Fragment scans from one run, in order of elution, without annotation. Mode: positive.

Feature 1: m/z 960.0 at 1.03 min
vs [> 50 %]:
960.0
m [5–20 %]:
153.1 866.6
w [≤ 5 %]:
168.4 380.4 721.5 734.5 751.6 797.2 867.0

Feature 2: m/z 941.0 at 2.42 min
vs [> 50 %]:
207.1 536.9 617.1 725.9 726.3 737.9 838.1 848.7 897.7 929.6

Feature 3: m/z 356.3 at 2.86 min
vs [> 50 %]:
356.3
m [5–20 %]:
120.5 140.1 249.6 279.9 288.9 310.9 320.3 339.3 354.3

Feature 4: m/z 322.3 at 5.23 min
vs [> 50 %]:
322.3
m [5–20 %]:
134.0 165.5 171.4 209.0 234.4 240.9 246.0 265.3 289.2

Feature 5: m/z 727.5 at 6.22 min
vs [> 50 %]:
727.5
m [5–20 %]:
245.2 344.0 452.8 476.8 637.5 643.8 661.9 666.9 707.5

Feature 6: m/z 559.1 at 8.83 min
vs [> 50 %]:
559.1
m [5–20 %]:
228.0 288.9 401.4 493.1 557.4 559.2
w [≤ 5 %]:
428.9 440.2 548.2

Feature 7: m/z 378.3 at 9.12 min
vs [> 50 %]:
378.3
s [20–50 %]:
267.3 341.3
m [5–20 %]:
197.1 199.6 223.1 323.2 335.0 360.3 376.7

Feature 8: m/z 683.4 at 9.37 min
vs [> 50 %]:
683.4
m [5–20 %]:
109.1 131.0 166.1 327.9 480.0 552.3 586.9 643.7 679.5

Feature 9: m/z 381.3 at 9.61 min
vs [> 50 %]:
381.3
m [5–20 %]:
125.9 130.0 280.5 321.3 338.9 379.2 379.3 381.2 381.3

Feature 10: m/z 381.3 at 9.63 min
vs [> 50 %]:
381.3
m [5–20 %]:
188.1 244.9 315.1 321.3 338.3 350.4 352.0 379.3 381.2

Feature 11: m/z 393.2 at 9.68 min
vs [> 50 %]:
393.2
m [5–20 %]:
121.1 187.5 247.9 255.0 309.2 321.0 333.8 355.1 391.2

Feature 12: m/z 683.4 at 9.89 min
vs [> 50 %]:
683.4
m [5–20 %]:
158.7 220.9 243.9 266.0 529.4 550.8 679.5 681.5 683.4

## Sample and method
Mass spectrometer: maXis
Study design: Tandem MS dataset of lung samples from cystic fibrosis patients, extracted with ethyl acetate or methanol. The design compares the two extraction solvents across samples.
Run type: blank
Dataset: Lung cysticFibrosis tandemMS
